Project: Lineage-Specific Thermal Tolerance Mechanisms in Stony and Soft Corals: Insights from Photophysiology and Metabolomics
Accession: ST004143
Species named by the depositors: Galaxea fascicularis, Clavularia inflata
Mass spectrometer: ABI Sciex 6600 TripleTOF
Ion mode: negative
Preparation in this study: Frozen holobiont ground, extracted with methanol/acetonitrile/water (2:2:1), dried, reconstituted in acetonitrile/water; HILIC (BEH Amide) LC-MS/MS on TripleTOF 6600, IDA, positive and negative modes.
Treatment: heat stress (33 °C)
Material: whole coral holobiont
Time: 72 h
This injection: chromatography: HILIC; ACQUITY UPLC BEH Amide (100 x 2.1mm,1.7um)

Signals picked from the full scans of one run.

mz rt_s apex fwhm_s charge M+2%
182.930 163 2.5e6 5 - -
392.058 163 2.4e6 3 - -
327.218 163 1.6e6 16 - -
683.307 163 1.4e6 5 - -
329.233 163 1.4e6 13 - -
215.014 163 1.1e6 9 - -
184.927 163 9.5e5 9 - -
311.296 163 8.6e5 3 - -
206.822 163 8.5e5 11 - -
925.564 164 4.6e6 3 1 41
405.278 164 4.1e6 4 1 -
919.519 164 2.2e6 3 1 -
582.378 164 2.0e6 7 - -
182.049 164 1.9e6 6 - -
204.825 164 1.6e6 6 - -
403.262 164 1.5e6 4 - -
150.861 164 1.3e6 16 - -
545.253 164 1.1e6 6 - -
630.414 164 1.0e6 5 - -
718.157 164 9.7e5 3 - -
804.454 164 9.3e5 3 - -
377.246 164 9.3e5 9 - -
610.410 164 9.2e5 3 - -
917.505 164 8.4e5 5 - -
831.588 164 8.1e5 8 - -
212.033 164 6.8e5 18 - -
180.924 164 6.0e5 5 - -
135.884 164 5.8e5 5 - -
923.549 165 4.4e6 3 1 -
921.535 165 3.8e6 4 1 -
483.309 165 1.1e6 4 - -
202.828 165 1.1e6 6 - -
723.300 165 6.5e5 9 - -
572.201 165 6.3e5 3 - -
527.254 165 8.1e6 5 1 -
148.864 165 8.0e6 17 - -
96.922 165 4.1e6 15 - -
168.914 165 2.8e6 13 - -
170.024 165 2.5e6 5 - -
108.902 165 2.4e6 13 - -
110.899 165 1.6e6 10 - -
135.044 165 1.1e6 5 - -
172.021 165 6.9e5 5 - -
411.084 165 4.8e5 3 - -
246.021 166 5.3e6 9 - -
505.300 166 3.0e6 3 1 -
1023.508 166 2.9e6 6 1 -
248.018 166 2.2e6 8 - -
660.461 166 1.2e6 5 - -
710.453 166 1.2e6 5 - -
493.273 166 9.8e5 3 - -
126.987 166 6.3e5 15 - -
254.770 166 5.9e5 15 - -
264.781 166 5.6e5 9 - -
761.162 166 5.4e5 5 - -
171.889 166 4.9e5 6 - -
1025.522 167 4.6e6 7 1 37
182.937 167 2.9e6 17 1 48
469.294 167 2.9e6 3 - -
583.316 167 1.9e6 3 - -
981.496 167 1.7e6 10 1 -
601.270 167 1.3e6 3 - -
218.914 167 9.1e5 13 - -
256.767 167 8.7e5 14 - -
581.300 167 9.6e6 3 1 -
703.151 167 1.4e6 7 1 -
423.185 167 1.2e6 3 - -
503.284 167 6.9e5 3 - -
107.044 167 6.1e5 5 - -
90.986 168 7.1e5 4 - -
1009.525 169 3.9e6 14 1 44
1007.514 169 3.3e6 11 1 -
197.808 169 2.4e6 6 - -
593.255 169 2.1e6 3 - -
195.811 169 1.9e6 4 - -
997.490 169 1.5e6 5 1 -
199.805 169 1.4e6 3 - -
110.025 169 1.2e6 11 - -
805.461 169 1.1e6 11 - -
330.481 169 9.7e5 16 - -
305.151 169 9.6e5 3 - -
946.011 169 8.7e5 7 - -
579.284 169 8.3e5 3 - -
840.004 169 6.8e5 21 - -
294.949 169 4.9e5 9 - -
649.207 169 8.3e6 3 1 82
999.506 169 3.0e6 5 1 54
665.184 169 2.9e6 3 - -
667.182 169 2.3e6 3 - -
653.203 169 1.7e6 3 - -
200.057 169 1.3e6 9 - -
312.073 169 1.2e6 3 - -
731.176 169 1.0e6 4 - -
257.078 169 9.8e5 3 - -
220.911 169 8.0e5 16 - -
355.985 169 7.8e5 13 - -
153.937 169 5.8e5 9 - -
136.881 169 5.5e5 17 - -
384.888 169 4.9e5 3 - -
575.253 170 2.0e6 3 - -
642.391 170 8.6e5 5 - -
629.208 170 8.2e5 3 - -
980.013 170 6.7e5 20 - -
354.986 170 6.1e5 22 - -
132.032 170 5.3e5 8 - -
146.000 170 5.2e5 15 - -
553.269 170 4.5e6 3 1 -
983.512 170 2.0e6 13 - -
985.521 170 1.2e6 16 1 -
498.325 170 8.7e5 20 - -
592.399 170 5.5e5 5 - -
590.383 170 5.4e5 5 - -
294.941 170 5.3e5 14 - -
716.177 171 6.0e6 5 1 53
541.269 171 2.0e6 3 - -
309.134 171 8.7e5 3 - -
265.145 171 8.3e5 3 - -
783.672 171 5.3e5 13 - -
1054.012 172 5.2e5 8 - -
159.030 172 6.0e6 4 - -
694.002 172 8.6e5 17 - -
224.812 172 5.9e5 11 - -
425.291 172 5.5e5 3 - -
97.029 173 7.9e6 4 - -
453.334 173 3.5e6 3 1 -
325.202 173 1.1e6 14 - -
409.311 173 1.1e6 3 - -
1050.018 173 9.4e5 11 1 -
192.030 173 7.4e5 10 - -
169.834 173 6.0e5 6 - -
1079.018 173 5.3e5 5 - -
464.987 173 5.1e5 19 - -
183.007 173 4.9e5 12 - -
839.505 173 4.8e5 17 - -
171.008 174 5.0e6 4 - -
136.028 174 2.2e6 4 - -
682.216 174 1.8e6 4 1 -
173.005 174 1.5e6 4 - -
583.363 174 1.5e6 2 - -
73.131 174 9.9e5 3 - -
228.954 174 9.4e5 4 - -
230.951 174 8.5e5 3 - -
286.912 174 7.5e5 3 - -
192.977 174 7.2e5 3 - -
288.910 174 6.9e5 4 - -
333.207 174 6.8e5 5 - -
152.884 174 5.8e5 7 - -
891.010 174 5.5e5 8 - -
450.196 174 5.5e5 6 - -
292.944 174 5.2e5 14 - -
144.970 174 1.2e6 24 - -
219.081 174 1.0e6 5 - -
1051.351 174 6.6e5 16 - -
328.484 174 6.6e5 16 - -
331.480 174 5.5e5 11 - -
785.669 174 5.4e5 6 - -
979.348 175 5.8e5 17 - -
496.994 175 4.9e5 7 - -
193.979 176 2.2e6 24 - -
498.991 176 1.0e6 15 - -
462.989 176 6.8e5 22 - -
500.323 176 5.5e5 20 - -
693.336 176 5.5e5 19 - -
126.020 176 5.0e5 5 - -
89.014 176 4.9e6 24 - -
140.976 176 3.3e6 24 - -
130.884 176 8.4e5 5 - -
982.011 176 6.3e5 20 - -
103.030 176 6.1e5 14 - -
178.927 176 5.7e5 6 - -
409.986 176 5.7e5 18 - -
941.524 177 6.2e5 5 1 -
128.887 177 6.1e5 5 - -
125.946 177 5.6e5 23 - -
70.946 178 3.8e6 24 - -
722.318 178 1.8e6 11 1 -
315.138 178 1.4e6 3 - -
973.473 178 1.0e6 8 1 -
717.162 178 6.1e5 3 - -
836.510 178 5.3e5 6 - -
173.009 178 3.1e6 7 - -
72.943 178 3.1e6 24 - -
720.301 178 1.1e6 13 1 -
115.004 178 9.5e5 8 - -
499.657 178 8.5e5 6 - -
411.179 178 7.7e5 3 - -
281.151 178 6.9e5 3 - -
441.169 178 6.0e5 18 - -
142.973 179 3.3e6 24 - -
389.210 179 2.2e6 3 - -
197.973 179 1.5e6 24 - -
309.207 179 1.3e6 3 - -
946.510 179 8.8e5 7 1 -
944.012 179 8.8e5 16 - -
335.223 179 6.1e5 3 - -
112.999 180 4.8e6 9 - -
659.157 180 4.2e6 3 1 62
87.973 180 1.7e6 24 - -
837.507 180 9.4e5 9 - -
695.335 180 6.8e5 21 - -
1105.520 180 5.7e5 7 2 -
89.970 180 1.3e6 24 - -
838.672 180 6.7e5 19 3 -
980.679 180 6.6e5 18 - -
74.940 180 6.4e5 23 - -
463.988 180 5.6e5 13 - -
836.676 180 5.3e5 19 3 -
613.150 180 4.9e5 3 - -
195.976 181 2.8e6 24 - -
657.140 181 2.3e6 5 1 -
351.218 181 1.9e6 7 - -
604.292 181 1.7e6 3 1 34
690.259 181 1.5e6 4 1 96
508.377 181 1.0e6 3 - -
283.243 181 1.0e6 3 - -
323.186 181 9.9e5 9 - -
724.312 181 8.0e5 11 - -
981.346 181 7.8e5 12 - -
497.659 181 7.4e5 14 - -
696.665 181 7.3e5 16 - -
785.003 181 7.2e5 16 - -
947.007 181 6.5e5 20 - -
730.003 181 5.1e5 7 - -
620.380 182 4.5e6 3 1 -
302.066 182 3.5e6 8 1 30
654.295 182 2.1e6 4 1 70
603.365 182 2.1e6 3 - -
206.082 182 2.1e6 3 - -
706.237 182 1.6e6 4 1 99
287.054 182 1.5e6 11 - -
632.313 182 1.4e6 3 - -
493.238 182 1.4e6 3 - -
1157.702 182 1.4e6 3 - -
695.304 182 1.4e6 3 - -
656.246 182 1.3e6 4 - -
838.007 182 1.2e6 20 - -
694.254 182 1.1e6 3 - -
465.299 182 1.0e6 8 - -
1052.015 182 9.4e5 22 - -
634.311 182 8.5e5 4 - -
640.266 182 8.0e5 5 1 -
305.047 182 7.7e5 3 - -
357.981 182 7.5e5 13 - -
195.041 182 7.5e5 6 - -
710.232 182 6.9e5 4 - -
658.242 182 6.9e5 5 - -
160.842 182 6.9e5 10 - -
301.983 182 5.9e5 19 - -
804.455 182 5.7e5 9 - -
391.262 182 5.2e5 13 - -
123.949 182 5.2e5 21 - -
992.523 182 4.8e5 3 - -
166.051 182 1.5e6 9 - -
483.310 182 9.6e5 10 - -
1078.517 182 7.3e5 13 - -
427.654 182 7.2e5 9 - -
162.839 182 6.4e5 11 - -
121.030 182 6.2e5 9 - -
1016.680 182 5.9e5 9 - -
356.983 182 5.6e5 15 - -
415.281 183 1.8e6 3 - -
139.040 183 1.6e6 8 - -
694.668 183 9.3e5 16 - -
198.954 183 9.0e5 17 - -
1033.493 183 8.1e5 5 - -
552.368 183 6.7e5 3 - -
158.939 183 5.0e5 16 - -
1035.494 183 4.9e5 3 - -
148.040 184 1.6e6 9 - -
111.045 184 7.6e5 9 - -
695.999 184 6.7e5 11 - -
251.079 184 4.2e6 5 1 -
98.025 184 3.6e6 14 - -
520.328 184 1.1e6 3 - -
570.321 184 7.8e5 3 - -
109.030 184 7.4e5 9 - -
86.001 184 5.5e5 17 - -
978.683 184 5.4e5 20 - -
116.035 184 5.2e5 15 - -
178.018 185 1.7e6 3 - -
180.030 185 1.3e6 6 - -
136.040 185 1.2e6 7 - -
132.955 185 1.1e6 3 - -
329.483 185 1.0e6 20 - -
836.009 185 9.2e5 13 - -
284.979 185 8.0e5 3 - -
286.976 185 6.3e5 3 - -
1051.019 185 5.7e5 9 - -
1053.348 185 5.4e5 5 - -
551.243 186 7.8e6 6 1 8
112.999 186 7.3e6 6 - -
838.505 186 1.1e6 14 - -
1078.019 186 5.4e5 6 - -
1079.516 186 5.2e5 16 - -
132.868 186 3.0e6 15 - -
128.010 186 2.7e6 11 - -
558.238 186 2.1e6 4 1 87
134.865 186 2.0e6 14 - -
574.215 186 1.3e6 4 - -
522.274 186 1.1e6 3 - -
945.011 186 8.8e5 20 2 -
136.863 186 8.2e5 13 - -
576.212 186 7.3e5 4 - -
522.260 186 7.0e5 5 - -
397.260 186 6.7e5 5 - -
562.233 186 5.9e5 3 - -
524.336 187 8.7e6 3 1 32
101.024 187 7.1e6 3 - -
552.310 187 4.3e6 3 1 -
602.302 187 3.0e6 3 1 36
303.233 187 2.8e6 3 - -
255.233 187 1.6e6 44 - -
167.021 187 1.2e6 3 - -
157.037 187 5.9e5 3 - -
881.519 187 5.7e5 5 - -
462.299 187 5.6e5 7 - -
86.001 187 5.2e5 7 - -
92.928 188 9.1e6 3 - -
180.016 188 7.1e6 3 - -
88.004 188 3.7e6 13 - -
127.015 188 2.0e6 35 - -
582.378 188 1.9e6 3 - -
190.036 188 1.5e6 3 - -
179.032 188 1.5e6 3 - -
545.252 188 1.4e6 2 - -
803.451 188 1.3e6 4 - -
578.304 188 1.2e6 3 - -
577.302 188 9.1e5 5 - -
117.046 188 7.8e5 19 - -
172.026 188 7.7e5 3 - -
144.057 188 7.3e5 38 - -
725.317 188 7.3e5 18 - -
157.087 188 4.9e5 3 - -
79.030 188 7.2e6 3 - -
112.015 188 4.7e6 38 - -
273.939 188 2.4e6 3 - -
275.936 188 1.6e6 3 - -
528.310 188 1.4e6 3 - -
262.784 188 1.3e6 2 - -
254.008 188 1.2e6 3 - -
126.031 188 9.9e5 201 - -
111.031 188 6.5e5 7 - -
150.860 188 5.7e5 7 - -
159.905 189 5.5e6 4 - -
178.927 189 5.2e6 4 - -
98.025 189 4.4e6 25 - -
180.924 189 3.9e6 4 - -
224.812 189 2.9e6 2 - -
205.946 189 2.8e6 5 - -
226.809 189 2.5e6 2 - -
436.283 189 2.3e6 3 1 -
207.943 189 1.5e6 3 - -
110.000 189 1.4e6 87 - -
256.767 189 1.4e6 3 - -
112.923 189 1.2e6 17 - -
194.956 189 9.6e5 15 - -
240.790 189 9.6e5 3 - -
182.922 189 9.5e5 3 - -
242.787 189 8.8e5 3 - -
136.015 189 8.6e5 185 - -
141.895 189 7.8e5 19 - -
228.962 189 6.6e5 2 - -
231.018 189 6.6e5 3 - -
628.326 189 6.5e5 3 - -
110.926 189 6.3e5 4 - -
121.041 189 6.3e5 118 - -
127.974 189 5.5e5 46 - -
116.025 190 5.9e6 13 - -
176.981 190 3.0e6 15 1 46
118.041 190 1.9e6 170 - -
139.897 190 1.7e6 13 - -
133.052 190 1.5e6 179 - -
136.052 190 1.2e6 100 - -
86.001 190 7.7e5 7 - -
137.892 190 7.6e5 10 - -
156.931 190 6.8e5 8 - -
152.047 190 6.2e5 121 - -
170.833 190 5.7e5 13 - -
114.921 190 5.3e5 13 - -
142.026 190 5.3e5 27 - -
224.033 190 8.1e6 13 - -
182.930 190 7.2e6 4 1 43
655.519 190 3.3e6 4 1 -
226.030 190 3.1e6 11 1 -
128.968 190 2.7e6 107 - -
105.046 190 2.6e6 66 - -
135.895 190 2.2e6 9 - -
168.914 190 1.8e6 9 - -
209.949 190 9.5e5 3 - -
132.900 190 9.0e5 10 - -
759.328 190 8.7e5 5 - -
133.041 190 8.6e5 62 - -
161.842 190 8.5e5 7 - -
163.840 190 8.1e5 11 - -
206.846 190 7.8e5 3 - -
169.834 190 7.6e5 17 - -
111.009 190 6.4e5 25 - -
148.052 190 6.2e5 103 - -
147.068 190 5.2e5 63 - -
150.031 190 5.1e5 133 - -
